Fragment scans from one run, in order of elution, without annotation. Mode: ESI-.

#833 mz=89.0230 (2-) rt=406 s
89.023;100 71.012;8 78.385;5 60.468;5 62.238;5 84.712;4 87.008;4 69.917;3 78.355;3 63.138;3 61.250;3 100.683;3 105.120;3 62.182;3 68.300;3 66.501;3 60.598;3 103.943;3 50.116;2 105.501;2 80.050;2

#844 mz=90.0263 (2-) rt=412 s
90.026;100 61.648;15 66.431;14 100.682;14 88.493;14 62.236;14 84.710;14 78.386;14 64.539;14 69.920;13 87.299;13 72.016;10 60.468;10 51.067;9 61.551;9

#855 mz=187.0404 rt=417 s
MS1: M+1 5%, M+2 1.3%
187.041;100 115.019;40 71.012;2 63.000;2

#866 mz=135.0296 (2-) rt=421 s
92.024;100 135.030;89 65.013;16 66.008;7 78.382;5 84.714;4

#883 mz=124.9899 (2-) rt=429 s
79.956;100 124.990;91 94.980;39 106.979;13 78.386;5 84.713;5 88.490;4 69.919;4

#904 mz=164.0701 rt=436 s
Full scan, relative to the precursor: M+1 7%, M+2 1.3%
147.044;100 164.070;73 72.008;32

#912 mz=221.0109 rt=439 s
214.107;100 69.917;28 52.904;20

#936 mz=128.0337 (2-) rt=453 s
128.034;100 78.384;8 69.918;6 60.467;6 62.752;5 115.578;4 60.338;4 134.041;4 61.780;4 61.516;4 62.862;4 108.932;4 118.228;4 84.711;4 65.028;4 62.183;4 65.546;3 62.117;3 87.869;3 79.819;3 139.200;3 65.478;3

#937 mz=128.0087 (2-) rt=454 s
128.009;100 60.467;58 78.386;41 61.649;41 69.919;37 53.726;37 100.683;36 134.049;36 82.029;35 63.000;35 60.597;34 86.189;33 88.431;32 62.236;29 59.447;27 64.824;26

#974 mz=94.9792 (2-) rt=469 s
94.979;100 76.969;81

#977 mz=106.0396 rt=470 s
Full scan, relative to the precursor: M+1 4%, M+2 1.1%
106.040;100 64.018;25 65.013;22 69.918;4 81.052;3 60.083;3

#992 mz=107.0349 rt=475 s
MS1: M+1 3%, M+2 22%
65.013;100 107.035;74 66.009;8

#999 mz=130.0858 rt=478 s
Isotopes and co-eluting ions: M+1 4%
130.086;100 69.917;9 91.963;6 64.942;6

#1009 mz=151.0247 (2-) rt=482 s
151.025;100 108.019;30 126.030;4 88.490;3 64.255;2 60.989;2 78.386;2 63.276;2 69.918;2 62.863;2 62.387;2 60.340;2 50.917;2 89.000;2 61.516;2 91.978;2 62.117;2 103.621;1 93.301;1 102.276;1

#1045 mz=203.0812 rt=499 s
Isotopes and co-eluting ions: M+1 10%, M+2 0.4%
203.082;100 116.049;82 159.092;25 74.023;23 142.065;21 72.008;17 186.056;6

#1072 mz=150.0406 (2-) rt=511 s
133.014;100 150.041;65 66.008;27 126.030;19 107.035;8 108.019;7 84.713;4

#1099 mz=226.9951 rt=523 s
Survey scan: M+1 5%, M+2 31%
112.987;100 99.007;79 216.250;51 173.008;49 129.018;37 111.007;33 134.046;24 58.081;20 83.013;20 226.995;19 211.828;17

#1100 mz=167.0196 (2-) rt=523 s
167.020;100 124.014;34 142.025;4 148.972;4 84.711;4 96.019;4 69.008;4 134.044;4 62.590;4 88.486;3 96.221;3 62.236;3 187.217;3 57.244;3 84.668;3 87.489;3 95.193;3 103.912;2 68.408;2 157.314;2 61.185;2 91.985;2

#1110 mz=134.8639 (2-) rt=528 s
134.864;100 75.007;36 78.386;5 115.582;4 69.893;3 59.013;3 63.691;3 128.442;3 78.355;3 60.728;2 69.919;2 98.062;2 120.364;2 120.436;2 88.490;2 62.236;2 102.926;2 100.687;2 62.589;2 62.239;2 89.268;2 61.043;2

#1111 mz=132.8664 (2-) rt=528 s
132.866;100 78.385;5 69.918;4 61.515;4 115.582;4 64.970;3 77.273;3 62.238;3 84.709;3 63.832;3 68.720;3 65.013;3 88.484;3 68.884;3 60.597;3 109.544;3 56.164;3 154.767;3 81.102;3 61.382;3 75.553;3 50.374;3

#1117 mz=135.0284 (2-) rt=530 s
75.007;100 135.029;29 72.992;12 59.013;7 62.727;5 71.012;5 78.386;5 62.236;4 88.488;4

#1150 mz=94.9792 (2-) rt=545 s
94.979;100 76.969;83

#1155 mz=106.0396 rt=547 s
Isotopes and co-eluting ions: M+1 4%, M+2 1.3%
106.040;100 64.018;19 60.988;16 65.013;15 66.880;13 69.921;13

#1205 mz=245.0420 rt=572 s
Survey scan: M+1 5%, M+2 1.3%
245.042;100 78.958;76 152.995;45 171.005;21 96.968;5

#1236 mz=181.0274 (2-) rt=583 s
181.028;100 79.956;35 106.979;9 80.964;5 117.066;3 73.039;2 78.384;2 88.488;2 84.709;2 84.714;2 62.117;2 62.728;2 69.917;2 124.006;2 78.355;2 62.185;2 157.318;1 63.276;1 75.979;1

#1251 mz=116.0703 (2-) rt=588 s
116.070;100 61.516;29 88.487;22 69.916;21 78.383;20 62.237;18 66.233;18 84.713;17 67.334;16 84.708;16 133.880;16 65.547;16 60.989;16 86.851;16 134.927;15 78.416;15 134.038;15 64.437;15 103.846;15

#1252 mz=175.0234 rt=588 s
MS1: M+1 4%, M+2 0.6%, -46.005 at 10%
115.002;100 87.007;54 175.024;43 71.012;29 59.013;13

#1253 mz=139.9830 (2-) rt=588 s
95.933;100 139.983;52 69.918;7 84.710;6 78.384;6 100.679;6 78.388;6 76.021;5 63.001;5 60.210;5 62.754;5 62.730;5 84.715;5 115.579;5 157.315;4 99.210;4 128.895;4 62.932;4 147.432;4 53.918;4 88.491;4 66.881;4

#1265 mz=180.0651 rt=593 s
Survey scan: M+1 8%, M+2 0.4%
180.065;100 163.039;55 119.049;25 72.008;17 93.033;14

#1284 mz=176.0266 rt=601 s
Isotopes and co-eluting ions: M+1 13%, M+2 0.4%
116.006;100 176.027;57 115.002;46 87.008;37 88.011;35 71.013;25 72.016;23 59.013;16 60.016;10 69.917;4

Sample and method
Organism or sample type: Mus musculus
MS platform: Thermo Q Exactive Orbitrap
Preparation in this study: Retinas extracted in 80% methanol with isotope-labelled amino acid standards, bead homogenized, dried, reconstituted in water. Z-HILIC/pHILIC column, pH 9 gradient, Q Exactive Orbitrap with polarity switching.
Material: retina
Dose: 0.6 ug/g body weight
Health: oxygen-induced retinopathy
Strain: C57BL/6J
Time: postnatal day 17
Treatment: L-serine
Title: Exogenous L-serine supply protects against retinopathy of prematurity in a murine model
